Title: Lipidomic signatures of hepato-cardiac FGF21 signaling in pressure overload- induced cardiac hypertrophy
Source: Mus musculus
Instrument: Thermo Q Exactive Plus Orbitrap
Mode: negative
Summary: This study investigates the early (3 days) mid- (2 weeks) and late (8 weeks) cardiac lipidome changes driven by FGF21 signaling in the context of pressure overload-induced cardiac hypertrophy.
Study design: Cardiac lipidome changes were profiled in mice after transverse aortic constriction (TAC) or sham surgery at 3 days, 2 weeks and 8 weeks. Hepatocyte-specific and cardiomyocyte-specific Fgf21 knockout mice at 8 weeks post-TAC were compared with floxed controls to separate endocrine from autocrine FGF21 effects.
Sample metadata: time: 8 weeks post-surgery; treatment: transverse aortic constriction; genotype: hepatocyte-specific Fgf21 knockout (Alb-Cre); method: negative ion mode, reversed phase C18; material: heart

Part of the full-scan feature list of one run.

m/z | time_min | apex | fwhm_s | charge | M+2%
577.032 | 7.39 | 7.6e4 | 16 | - | -
242.823 | 7.40 | 3.1e5 | 21 | - | -
209.849 | 7.40 | 2.2e5 | 17 | - | -
776.541 | 7.40 | 1.7e5 | 4 | - | -
214.846 | 7.40 | 1.4e5 | 16 | - | -
201.879 | 7.40 | 1.1e5 | 20 | - | -
734.514 | 7.40 | 1.0e5 | 7 | - | -
188.997 | 7.40 | 7.2e4 | 28 | - | -
463.023 | 7.40 | 7.1e4 | 18 | - | -
445.032 | 7.40 | 6.9e4 | 11 | - | -
206.878 | 7.40 | 6.9e4 | 24 | - | -
248.826 | 7.42 | 2.4e5 | 17 | - | -
247.824 | 7.42 | 1.1e5 | 14 | - | -
205.877 | 7.42 | 1.1e5 | 19 | - | -
208.848 | 7.42 | 7.0e4 | 8 | - | -
216.848 | 7.42 | 6.9e4 | 12 | - | -
203.877 | 7.42 | 6.7e4 | 20 | - | -
938.449 | 7.42 | 6.5e4 | 5 | - | -
583.040 | 7.42 | 6.1e4 | 20 | - | -
241.825 | 7.42 | 6.1e4 | 11 | - | -
641.045 | 7.42 | 5.9e4 | 23 | - | -
866.593 | 7.43 | 3.8e5 | 11 | - | -
844.596 | 7.43 | 1.3e5 | 28 | - | -
911.430 | 7.43 | 7.9e4 | 10 | - | -
868.599 | 7.43 | 6.9e4 | 11 | - | -
152.996 | 7.43 | 6.1e4 | 32 | - | -
336.856 | 7.45 | 3.3e5 | 23 | - | -
334.856 | 7.45 | 2.6e5 | 17 | - | -
202.856 | 7.45 | 7.5e4 | 25 | - | -
240.825 | 7.46 | 3.8e5 | 22 | - | -
836.546 | 7.46 | 2.9e5 | 14 | 1 | -
201.858 | 7.46 | 2.6e5 | 26 | - | -
333.857 | 7.46 | 2.3e5 | 24 | - | -
258.901 | 7.46 | 1.7e5 | 24 | - | -
338.858 | 7.46 | 1.2e5 | 15 | - | -
332.856 | 7.46 | 1.1e5 | 17 | - | -
297.146 | 7.48 | 7.3e4 | 19 | - | -
245.824 | 7.51 | 2.3e5 | 15 | - | -
804.556 | 7.51 | 8.9e4 | 6 | - | -
335.857 | 7.52 | 1.3e5 | 15 | - | -
170.986 | 7.52 | 1.1e5 | 46 | - | -
243.906 | 7.52 | 1.1e5 | 15 | - | -
1207.770 | 7.52 | 9.4e4 | 7 | 1 | -
230.988 | 7.52 | 7.7e4 | 18 | - | -
848.455 | 7.52 | 7.2e4 | 6 | - | -
870.551 | 7.52 | 6.4e4 | 13 | - | -
222.999 | 7.52 | 6.4e4 | 24 | - | -
515.015 | 7.52 | 6.1e4 | 14 | - | -
547.058 | 7.52 | 6.0e4 | 12 | - | -
527.035 | 7.52 | 5.9e4 | 16 | - | -
330.857 | 7.53 | 1.9e5 | 23 | - | -
826.562 | 7.53 | 1.7e5 | 14 | - | -
752.525 | 7.53 | 1.7e5 | 9 | 1 | -
298.157 | 7.53 | 1.2e5 | 25 | - | -
897.460 | 7.53 | 1.0e5 | 7 | 1 | -
913.454 | 7.53 | 9.8e4 | 13 | 1 | -
875.566 | 7.53 | 9.1e4 | 7 | - | -
840.622 | 7.53 | 9.1e4 | 28 | - | -
437.023 | 7.53 | 7.3e4 | 28 | - | -
199.850 | 7.54 | 3.2e5 | 12 | - | -
198.864 | 7.54 | 1.2e5 | 24 | - | -
245.004 | 7.54 | 7.0e4 | 6 | - | -
293.180 | 7.54 | 6.9e4 | 17 | - | -
206.988 | 7.54 | 6.5e4 | 22 | - | -
241.010 | 7.56 | 9.7e4 | 14 | - | -
214.993 | 7.56 | 7.3e4 | 34 | - | -
202.993 | 7.56 | 6.2e4 | 26 | - | -
244.897 | 7.57 | 1.8e5 | 9 | - | -
245.895 | 7.57 | 1.6e5 | 9 | - | -
219.113 | 7.57 | 1.1e5 | 33 | - | -
218.988 | 7.57 | 1.1e5 | 32 | - | -
247.000 | 7.57 | 1.0e5 | 29 | - | -
216.853 | 7.57 | 1.0e5 | 17 | - | -
198.903 | 7.57 | 8.6e4 | 9 | - | -
243.953 | 7.57 | 8.1e4 | 9 | - | -
353.025 | 7.57 | 7.0e4 | 26 | - | -
257.005 | 7.57 | 6.8e4 | 10 | - | -
200.850 | 7.57 | 6.8e4 | 11 | - | -
447.028 | 7.57 | 6.6e4 | 30 | - | -
742.633 | 7.59 | 8.0e4 | 23 | - | -
212.997 | 7.59 | 7.8e4 | 16 | - | -
180.988 | 7.59 | 7.7e4 | 29 | - | -
501.036 | 7.59 | 7.2e4 | 23 | - | -
227.907 | 7.59 | 6.8e4 | 9 | - | -
218.129 | 7.59 | 6.2e4 | 22 | - | -
215.845 | 7.59 | 6.2e4 | 10 | - | -
183.916 | 7.60 | 8.0e4 | 10 | - | -
321.018 | 7.60 | 7.1e4 | 6 | - | -
212.910 | 7.61 | 1.1e5 | 13 | - | -
193.926 | 7.61 | 1.1e5 | 27 | - | -
342.856 | 7.61 | 1.0e5 | 14 | - | -
359.846 | 7.61 | 9.4e4 | 8 | - | -
204.989 | 7.61 | 8.2e4 | 28 | - | -
479.034 | 7.61 | 8.2e4 | 29 | - | -
762.566 | 7.61 | 6.4e4 | 23 | - | -
800.546 | 7.62 | 2.7e5 | 12 | - | -
186.112 | 7.62 | 1.4e5 | 80 | - | -
355.020 | 7.62 | 1.1e5 | 20 | - | -
533.043 | 7.62 | 6.4e4 | 9 | - | -
383.015 | 7.63 | 1.1e5 | 46 | - | -
351.009 | 7.63 | 8.5e4 | 16 | - | -
435.028 | 7.63 | 5.9e4 | 9 | - | -
465.018 | 7.64 | 7.1e4 | 28 | - | -
401.006 | 7.64 | 7.0e4 | 24 | - | -
162.887 | 7.64 | 6.9e4 | 20 | - | -
158.885 | 7.66 | 2.5e5 | 33 | - | -
842.592 | 7.67 | 1.2e5 | 9 | - | -
415.021 | 7.67 | 8.2e4 | 29 | - | -
333.018 | 7.67 | 7.1e4 | 20 | - | -
192.988 | 7.67 | 7.0e4 | 30 | - | -
229.009 | 7.67 | 6.6e4 | 34 | - | -
198.941 | 7.69 | 4.0e5 | 52 | - | -
1026.523 | 7.69 | 2.0e5 | 16 | - | -
1028.524 | 7.69 | 1.9e5 | 19 | - | -
801.549 | 7.69 | 1.5e5 | 12 | - | -
469.030 | 7.69 | 8.9e4 | 16 | - | -
197.002 | 7.69 | 7.3e4 | 30 | - | -
511.040 | 7.69 | 6.9e4 | 26 | - | -
381.020 | 7.69 | 6.3e4 | 16 | - | -
203.940 | 7.70 | 2.7e5 | 51 | - | -
220.877 | 7.70 | 2.5e5 | 65 | - | -
864.612 | 7.70 | 1.0e5 | 4 | - | -
509.024 | 7.70 | 6.6e4 | 18 | - | -
798.545 | 7.71 | 3.9e5 | 11 | - | -
799.550 | 7.71 | 3.5e5 | 10 | - | -
157.884 | 7.71 | 2.6e5 | 33 | - | -
160.885 | 7.71 | 2.3e5 | 53 | - | -
219.878 | 7.71 | 2.1e5 | 57 | - | -
856.599 | 7.71 | 1.1e5 | 9 | - | -
913.581 | 7.71 | 1.0e5 | 6 | - | -
175.888 | 7.71 | 1.0e5 | 60 | - | -
172.889 | 7.71 | 9.7e4 | 28 | - | -
178.977 | 7.71 | 7.1e4 | 6 | - | -
589.032 | 7.71 | 6.9e4 | 15 | - | -
451.039 | 7.71 | 6.4e4 | 44 | - | -
669.056 | 7.71 | 5.9e4 | 5 | - | -
222.878 | 7.73 | 4.0e5 | 39 | - | -
155.886 | 7.73 | 2.7e5 | 64 | - | -
216.879 | 7.73 | 2.3e5 | 30 | - | -
221.878 | 7.73 | 1.8e5 | 30 | - | -
243.077 | 7.73 | 1.4e5 | 44 | - | -
180.972 | 7.73 | 1.3e5 | 15 | - | -
230.931 | 7.73 | 1.1e5 | 29 | - | -
212.997 | 7.73 | 6.2e4 | 5 | - | -
284.997 | 7.74 | 7.6e4 | 9 | - | -
307.002 | 7.74 | 6.9e4 | 29 | - | -
192.889 | 7.75 | 3.5e5 | 56 | - | -
158.885 | 7.75 | 3.3e5 | 13 | - | -
870.446 | 7.75 | 1.8e5 | 4 | 1 | 48
887.565 | 7.75 | 1.3e5 | 8 | - | -
672.498 | 7.75 | 1.0e5 | 7 | - | -
163.888 | 7.75 | 9.5e4 | 7 | - | -
835.560 | 7.75 | 8.6e4 | 6 | - | -
992.569 | 7.76 | 3.2e5 | 15 | 1 | 31
163.886 | 7.76 | 2.2e5 | 50 | - | -
802.540 | 7.76 | 1.2e5 | 11 | - | -
373.011 | 7.76 | 9.5e4 | 24 | - | -
898.396 | 7.76 | 8.6e4 | 9 | - | -
715.576 | 7.76 | 7.5e4 | 9 | - | -
327.233 | 7.76 | 7.3e4 | 15 | - | -
174.887 | 7.76 | 7.2e4 | 29 | - | -
455.014 | 7.76 | 7.0e4 | 30 | - | -
593.043 | 7.76 | 6.6e4 | 68 | - | -
657.057 | 7.76 | 6.3e4 | 50 | - | -
200.939 | 7.78 | 2.8e5 | 53 | - | -
946.580 | 7.78 | 1.9e5 | 15 | - | -
283.264 | 7.78 | 1.3e5 | 10 | - | -
273.017 | 7.78 | 1.0e5 | 32 | - | -
174.076 | 7.78 | 7.5e4 | 6 | - | -
549.037 | 7.78 | 5.9e4 | 13 | - | -
1027.523 | 7.79 | 3.1e5 | 17 | - | -
900.394 | 7.79 | 1.5e5 | 6 | - | -
218.877 | 7.79 | 1.5e5 | 36 | - | -
497.024 | 7.79 | 1.2e5 | 16 | - | -
176.886 | 7.79 | 1.1e5 | 43 | - | -
200.997 | 7.79 | 9.4e4 | 47 | - | -
824.547 | 7.79 | 8.4e4 | 7 | - | -
230.988 | 7.79 | 7.6e4 | 17 | - | -
822.439 | 7.80 | 3.6e5 | 7 | 1 | -
189.888 | 7.80 | 3.4e5 | 65 | - | -
838.432 | 7.80 | 1.7e5 | 7 | - | -
178.887 | 7.80 | 1.6e5 | 41 | - | -
234.929 | 7.80 | 1.2e5 | 21 | - | -
862.562 | 7.80 | 1.1e5 | 11 | - | -
238.932 | 7.80 | 9.0e4 | 13 | - | -
234.999 | 7.80 | 8.2e4 | 7 | - | -
583.039 | 7.80 | 6.2e4 | 5 | - | -
689.026 | 7.80 | 5.9e4 | 7 | - | -
515.015 | 7.82 | 7.8e4 | 35 | - | -
152.996 | 7.82 | 7.5e4 | 15 | - | -
581.044 | 7.82 | 7.1e4 | 13 | - | -
605.044 | 7.82 | 6.7e4 | 33 | - | -
257.005 | 7.82 | 6.4e4 | 33 | - | -
571.041 | 7.82 | 6.2e4 | 23 | - | -
495.029 | 7.82 | 6.0e4 | 18 | - | -
792.546 | 7.84 | 3.4e5 | 8 | 1 | -
186.887 | 7.84 | 3.1e5 | 31 | - | -
863.564 | 7.84 | 1.0e5 | 9 | - | -
561.037 | 7.84 | 8.2e4 | 31 | - | -
557.025 | 7.84 | 7.4e4 | 11 | - | -
